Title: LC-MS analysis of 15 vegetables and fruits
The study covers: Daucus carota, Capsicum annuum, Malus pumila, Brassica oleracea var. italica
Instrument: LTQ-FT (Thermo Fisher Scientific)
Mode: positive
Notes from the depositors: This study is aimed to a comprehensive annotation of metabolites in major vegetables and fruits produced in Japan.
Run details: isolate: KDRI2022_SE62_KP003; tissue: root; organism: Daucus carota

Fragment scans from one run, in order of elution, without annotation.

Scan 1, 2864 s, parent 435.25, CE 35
Dominant (> 70 %): 417.27
Major (30–70 %): 337.17,389.03,416.57
Minor (10–30 %): 236.16,263.21,353.59,354.41,372.32,390.41,399.13,426.36,429.12
Trace (≤ 10 %): 185.08,220.34,234.97,245.12,246.32,276.84,279.37,291.36,307.22,320.82,321.52,334.75,343.04,360.08,363.76,375.39,386.08,394.47,404.43,407.51,418.40,420.94,425.02

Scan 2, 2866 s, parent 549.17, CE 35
Dominant (> 70 %): 531.10
Major (30–70 %): 513.18
Minor (10–30 %): 343.18,433.22,459.07,501.13,503.27,505.30
Trace (≤ 10 %): 187.04,317.04,354.86,387.15,425.02,427.24,477.06,487.14,499.08,517.10

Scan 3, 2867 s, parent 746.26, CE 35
Dominant (> 70 %): 584.14,720.49
Major (30–70 %): 443.29,565.25,580.68,700.00
Minor (10–30 %): 309.47,332.18,368.99,373.10,410.33,455.26,463.03,480.33,546.32,548.82,553.99,585.32,591.52,625.77,629.37,648.29,681.71,683.21,710.32,731.29,731.96,746.62
Trace (≤ 10 %): 387.34,517.00,525.02,661.24,661.91,702.06,702.71,727.79

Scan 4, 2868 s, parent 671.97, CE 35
Dominant (> 70 %): 485.24
Major (30–70 %): 653.02
Minor (10–30 %): 323.06,324.95,423.14,441.48,486.47,491.22,492.19,525.55,561.37,574.34,595.31,610.48,612.35,613.51,619.35,626.28,654.30,659.59
Trace (≤ 10 %): 265.12,359.27,364.00,488.51,490.21,515.43,544.24,552.34,554.06,558.25,598.17,609.49,617.44,625.25,627.22,636.34

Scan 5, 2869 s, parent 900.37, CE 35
Dominant (> 70 %): 330.23
Major (30–70 %): 580.31,716.21,785.11,882.35
Minor (10–30 %): 261.20,275.26,300.20,535.29,604.15,606.31,758.32,813.33
Trace (≤ 10 %): 250.95,286.11,312.12,390.33,394.07,396.15,416.26,422.03,465.35,488.99,491.32,507.43,519.11,562.28,577.10,673.46,753.40,755.15,794.79,804.33,845.85,878.57,883.46

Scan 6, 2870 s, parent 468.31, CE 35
Dominant (> 70 %): 450.36
Trace (≤ 10 %): 404.36,432.34

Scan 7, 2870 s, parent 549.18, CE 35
Dominant (> 70 %): 531.20
Major (30–70 %): 513.13
Minor (10–30 %): 343.13,433.15,459.19,501.18,503.29,505.19
Trace (≤ 10 %): 317.16,325.00,338.29,353.09,387.26,395.08,425.11,427.27,477.09,483.03,485.57,487.35,499.14,517.01,519.33

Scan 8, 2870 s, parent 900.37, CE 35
Dominant (> 70 %): 330.20
Major (30–70 %): 331.21,716.30,717.22,786.31,814.34,883.43
Minor (10–30 %): 261.18,276.05,282.09,390.16,465.20,535.16,580.39,581.33,698.54,785.45,882.23
Trace (≤ 10 %): 275.08,277.11,399.30,457.43,491.21,492.42,507.11,606.66,607.38,702.15,758.46,759.45,794.29,809.08,828.46,847.79,874.67,881.12

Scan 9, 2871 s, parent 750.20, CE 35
Dominant (> 70 %): 468.12
Major (30–70 %): 283.14,355.15,574.99
Minor (10–30 %): 339.19,396.18,451.22,483.84,502.56,526.84,527.90,540.14,549.14,552.55,563.02,569.17,571.32,580.82,592.29,605.30,608.99,618.97,661.54,705.03,710.82,727.16,732.32,735.20
Trace (≤ 10 %): 337.78,472.01,501.22,542.53,585.95,711.73,731.50,733.51

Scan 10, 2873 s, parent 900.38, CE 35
Dominant (> 70 %): 330.19
Major (30–70 %): 716.22
Minor (10–30 %): 260.95,275.17,312.13,535.25,580.36,604.31,606.09,758.39,785.27,813.24,882.23,883.27
Trace (≤ 10 %): 282.39,286.14,294.16,390.36,396.19,399.31,416.06,421.99,456.41,464.31,465.18,491.17,507.19,516.93,562.22,586.40,701.03,719.11,740.59,845.64,864.54,867.62

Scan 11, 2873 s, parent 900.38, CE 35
Dominant (> 70 %): 330.21
Major (30–70 %): 331.27,717.28
Minor (10–30 %): 261.04,275.21,312.18,390.13,465.37,535.08,580.42,606.19,716.20,759.37,785.27,786.26,813.34,814.30,883.27
Trace (≤ 10 %): 277.19,321.14,491.12,507.25,536.18,562.86,581.36,597.38,604.02,605.21,607.28,702.39,719.10,758.44,798.16,836.81,865.22,882.40

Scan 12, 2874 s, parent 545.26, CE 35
Dominant (> 70 %): 508.74,526.83
Major (30–70 %): 278.91,296.88,490.98,509.35
Minor (10–30 %): 243.20,260.98,383.22,473.19,500.20
Trace (≤ 10 %): 152.94,171.01,185.13,200.83,215.20,225.21,233.10,236.94,255.00,277.33,301.02,325.37,335.42,365.20,369.32,387.19,401.25,414.07,440.36,441.25,454.50,491.64,498.92,501.39,503.57

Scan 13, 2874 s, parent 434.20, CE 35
Dominant (> 70 %): 391.04,401.04
Major (30–70 %): 382.97,418.10
Minor (10–30 %): 135.10,308.14,371.89,372.93,393.37,400.15,418.99,426.92
Trace (≤ 10 %): 181.12,193.20,201.09,219.14,231.14,260.99,275.50,290.13,295.11,295.79,298.78,300.96,305.61,317.08,338.29,345.66,355.27,360.70,365.17,368.93,373.55,383.57,396.96,398.54

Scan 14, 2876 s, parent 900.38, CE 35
Dominant (> 70 %): 330.21,716.24
Major (30–70 %): 785.41,813.35
Minor (10–30 %): 261.09,275.20,390.18,507.23,535.14,580.44,604.27,606.28,688.00,758.37,882.38,883.23
Trace (≤ 10 %): 277.04,282.07,286.13,294.16,300.29,312.09,399.27,401.31,422.12,456.17,465.10,491.17,546.13,562.03,577.34,701.24,719.31,864.42,866.96,872.58

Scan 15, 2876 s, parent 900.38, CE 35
Dominant (> 70 %): 330.15
Major (30–70 %): 331.17,716.25,717.16,786.21,814.31
Minor (10–30 %): 275.13,312.35,580.28,581.28,604.27,759.37,785.18,875.89,882.82,883.49,884.34
Trace (≤ 10 %): 261.11,282.08,294.13,299.87,390.99,422.11,456.09,492.33,507.37,535.29,562.35,607.34,719.10,720.19,758.39,767.85,813.30,864.01,868.51

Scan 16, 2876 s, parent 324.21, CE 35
Dominant (> 70 %): 268.13

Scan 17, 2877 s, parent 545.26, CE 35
Dominant (> 70 %): 278.92,509.11,526.97
Major (30–70 %): 261.01,490.97
Minor (10–30 %): 171.09,243.13,296.99,473.19,501.33,526.27
Trace (≤ 10 %): 159.14,161.17,173.10,184.93,214.98,234.99,238.61,241.28,269.28,271.19,327.13,339.33,341.42,349.17,379.32,387.19,398.18,413.11,444.18,454.99,463.21,465.05,482.29,500.39,508.43

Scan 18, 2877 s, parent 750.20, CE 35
Dominant (> 70 %): 568.56,725.09,731.85
Major (30–70 %): 618.70,626.29,652.16,712.35,732.51,735.77
Minor (10–30 %): 325.08,327.06,340.26,399.45,441.25,467.34,468.09,469.31,500.53,501.19,518.14,557.95,565.41,589.36,606.18,629.46,630.15,683.80,707.09,713.45,716.00,718.30
Trace (≤ 10 %): 355.03,396.96,485.06,664.62,687.05

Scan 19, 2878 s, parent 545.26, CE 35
Dominant (> 70 %): 527.07
Major (30–70 %): 261.03,278.78,296.93,491.12,509.09
Minor (10–30 %): 171.08,473.22,508.38,526.43
Trace (≤ 10 %): 169.08,199.20,201.18,205.15,243.09,271.11,303.46,306.92,351.04,395.05,398.36,413.26,416.17,446.93,455.44,465.19,482.54,500.40,501.32,502.33,513.17

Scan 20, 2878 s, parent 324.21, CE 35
Dominant (> 70 %): 268.14
Trace (≤ 10 %): 212.07

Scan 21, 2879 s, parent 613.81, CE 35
Dominant (> 70 %): 595.24
Major (30–70 %): 365.26,418.50,438.55,491.72,493.27,526.26,544.17,569.35,581.51,596.26
Minor (10–30 %): 226.24,251.40,253.12,263.27,272.50,288.39,326.85,338.90,343.14,346.94,355.12,367.26,381.94,404.37,407.54,484.20,485.88,492.34,494.43,511.29,512.68,517.11,523.26,529.76,550.78

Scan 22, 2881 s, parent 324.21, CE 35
Dominant (> 70 %): 268.14
Trace (≤ 10 %): 176.94

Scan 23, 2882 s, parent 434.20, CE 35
Dominant (> 70 %): 416.24
Major (30–70 %): 150.85,341.01,371.03,398.20
Minor (10–30 %): 132.95,248.93,255.08,353.13,358.58,359.26,389.41,397.42,399.10,415.21,416.99
Trace (≤ 10 %): 123.00,167.70,169.14,202.24,257.48,277.08,284.07,288.78,293.21,294.19,304.68,313.33,317.22,319.25,320.25,330.11,363.11,377.43,387.38,413.28

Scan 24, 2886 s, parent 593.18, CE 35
Dominant (> 70 %): 340.99,473.14,555.20
Major (30–70 %): 367.29,503.21,575.17
Minor (10–30 %): 282.97,330.73,405.37,431.12,458.83,469.02,471.24,519.25,536.11,546.85,549.09,551.69,560.35,576.11
Trace (≤ 10 %): 204.96,276.11,286.26,295.13,307.93,353.14,381.16,415.54,423.25,429.22,443.19,465.05,506.14,529.23,532.90

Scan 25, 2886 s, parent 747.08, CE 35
Dominant (> 70 %): 663.47,713.89
Major (30–70 %): 308.08,445.29,461.13,500.94,503.56,504.53,553.21,555.49,603.29,632.35,649.17,703.85,709.97,727.96,729.38,732.99
Minor (10–30 %): 282.16,405.27,432.35,494.75,498.48,499.58,525.87,543.64,608.09,677.12
Trace (≤ 10 %): 373.30,396.97,567.54

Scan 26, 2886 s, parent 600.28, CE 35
Dominant (> 70 %): 341.05
Major (30–70 %): 285.07,302.69
Minor (10–30 %): 178.91,309.17,471.31,554.21,582.23
Trace (≤ 10 %): 186.96,193.14,199.69,217.12,235.10,273.14,303.31,315.18,346.96,396.85,420.19,420.94,423.49,458.21,465.32,492.47,507.57,547.40,551.94,556.23,571.21,572.76,582.90

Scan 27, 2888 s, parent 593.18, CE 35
Dominant (> 70 %): 340.97
Major (30–70 %): 413.11,473.09,531.07,574.56
Minor (10–30 %): 265.03,273.33,276.85,289.21,332.93,361.38,365.23,383.23,523.59,535.44,547.00,561.32,575.22,592.82
Trace (≤ 10 %): 188.85,198.08,213.19,297.04,351.44,374.94,420.87,458.55,494.68,500.04,518.23,532.95,539.96,555.52,565.25,576.01,576.62

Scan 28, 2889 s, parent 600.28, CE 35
Dominant (> 70 %): 341.17
Major (30–70 %): 285.15,302.84,582.16
Minor (10–30 %): 179.08,309.10,323.26,340.53,471.29,478.96,556.21,564.17
Trace (≤ 10 %): 217.08,273.22,282.07,339.11,348.14,350.29,371.45,429.13,438.35,441.49,453.51,465.24,469.28,476.93,501.03,504.77,510.77,537.10,554.41,557.26,591.11

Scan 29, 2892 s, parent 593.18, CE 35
Dominant (> 70 %): 575.03
Major (30–70 %): 340.96
Minor (10–30 %): 480.51,503.10,555.50,571.64
Trace (≤ 10 %): 201.07,261.01,262.22,292.20,306.10,327.41,394.68,413.64,431.37,434.94,439.40,448.46,459.10,464.35,472.30,485.15,493.35,495.06,519.30,521.25,531.27,531.94,545.82,547.00,562.16,564.55,576.60

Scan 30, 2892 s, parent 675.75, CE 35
Dominant (> 70 %): 631.35
Major (30–70 %): 513.32
Minor (10–30 %): 433.03,459.26,478.30,540.92,542.62,568.97,585.37,629.27,632.26,646.37,657.47
Trace (≤ 10 %): 298.31,343.26,351.15,362.18,413.08,425.09,427.44,453.22,466.12,469.99,473.28,494.95,496.16,501.05,529.14,581.64,589.41,625.04,639.29,644.36,654.91,658.26,672.09

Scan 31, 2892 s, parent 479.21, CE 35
Dominant (> 70 %): 461.27
Major (30–70 %): 213.02,230.96,298.91,390.51,435.18,443.20,460.62,463.57
Minor (10–30 %): 153.02,196.83,216.97,244.94,270.89,272.27,291.12,301.26,313.02,322.95,351.02,354.17,359.43,376.34,391.26,416.36,418.40,419.11,420.56,426.25,429.13,437.46,455.92,459.28,479.25
Trace (≤ 10 %): 181.17,445.90

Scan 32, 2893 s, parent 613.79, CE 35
Dominant (> 70 %): 595.41
Major (30–70 %): 582.60,596.18
Minor (10–30 %): 269.33,311.08,329.21,342.09,353.09,407.55,412.28,441.17,464.33,467.54,474.22,478.12,481.53,493.02,502.00,524.41,551.56,567.93,569.41
Trace (≤ 10 %): 251.12,257.90,287.06,303.08,307.36,317.10,408.27,419.04,435.16,468.30,527.14,536.32,554.15,576.97

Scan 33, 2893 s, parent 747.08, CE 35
Dominant (> 70 %): 724.57,728.41,737.30
Major (30–70 %): 500.53,543.29,549.18,600.99,666.54,669.30,681.50,703.34,715.48,723.84,729.30
Minor (10–30 %): 332.11,375.41,416.34,435.17,456.47,532.96,535.34,582.92,590.74,592.12,611.73,618.56,623.63,626.51,642.70,672.44,702.33,709.14,711.72,747.20
Trace (≤ 10 %): 515.31,544.20

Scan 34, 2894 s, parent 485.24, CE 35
Dominant (> 70 %): 467.30
Major (30–70 %): 218.96,237.04,327.33,331.40,406.94,431.44,449.47,466.59,476.84
Minor (10–30 %): 145.97,199.04,257.39,261.34,283.26,291.11,297.16,323.20,338.28,365.26,372.19,374.01,381.09,401.30,404.80,423.37,438.72,440.14,441.23,443.97,468.21
Trace (≤ 10 %): 180.13,230.85,254.20,272.05,320.97

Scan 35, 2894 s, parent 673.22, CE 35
Dominant (> 70 %): 655.22
Major (30–70 %): 595.35,645.91
Minor (10–30 %): 188.20,319.16,339.09,374.68,417.61,420.32,543.44,592.64,625.17,637.98,639.02
Trace (≤ 10 %): 338.19,363.40,370.52,392.82,480.86,485.16,525.16,596.37,598.52,599.30,629.01,632.89,648.55,654.21

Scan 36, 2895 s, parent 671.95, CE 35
Dominant (> 70 %): 638.09,653.57
Major (30–70 %): 238.97,297.81,316.23,525.23,543.19,570.44,590.03,594.38,595.17,627.34,628.64,636.25,639.18,652.80
Minor (10–30 %): 197.00,204.13,302.51,359.16,376.94,413.22,435.61,453.11,459.29,482.42,487.24,490.83,492.61,498.62,502.52,534.08,598.62,618.15,635.38,655.41

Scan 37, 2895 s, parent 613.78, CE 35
Dominant (> 70 %): 595.29
Major (30–70 %): 377.72,469.43,569.20,570.15,578.55,594.16
Minor (10–30 %): 219.22,285.39,312.49,340.84,355.27,357.44,409.22,430.51,450.41,454.03,474.40,484.16,493.09,507.39,509.02,556.18,556.90,567.28,577.07,583.99,596.11
Trace (≤ 10 %): 266.14,267.25,290.01,381.33,429.37,452.33,453.02,552.34

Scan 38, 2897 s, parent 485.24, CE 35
Dominant (> 70 %): 237.08,467.09
Major (30–70 %): 219.07
Minor (10–30 %): 253.19,260.99,325.30,338.17,380.99,394.38,410.22,423.29,425.21,440.95,441.56,449.20,450.13,467.96
Trace (≤ 10 %): 201.16,231.04,249.03,302.99,318.95,323.04,368.47,369.39,379.09,393.39,397.12,398.42,403.18,431.31,455.29,456.22,469.96,476.39,484.97

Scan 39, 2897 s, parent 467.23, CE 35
Dominant (> 70 %): 219.02,449.41
Major (30–70 %): 201.12,371.91,423.29,431.24,457.77,458.75
Minor (10–30 %): 158.90,191.20,235.17,237.08,240.04,244.07,308.01,309.32,327.13,377.20,381.40,386.24,395.44,405.50,423.96,429.07,437.32,439.78,448.54
Trace (≤ 10 %): 166.98,190.04,193.04,203.22,251.20,267.04,303.04,363.00,393.42

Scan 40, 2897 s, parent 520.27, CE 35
Dominant (> 70 %): 365.24
Major (30–70 %): 364.23,383.17,433.10,502.29,503.13
Minor (10–30 %): 288.20,294.05,307.32,345.23,358.26,362.03,396.81,401.18,431.97,433.87,440.40,448.07,456.98,461.22,466.85,470.27,476.02,484.43,494.06
Trace (≤ 10 %): 153.21,160.90,187.04,278.24,284.21,353.18,379.43,414.17,459.10,474.51,486.28
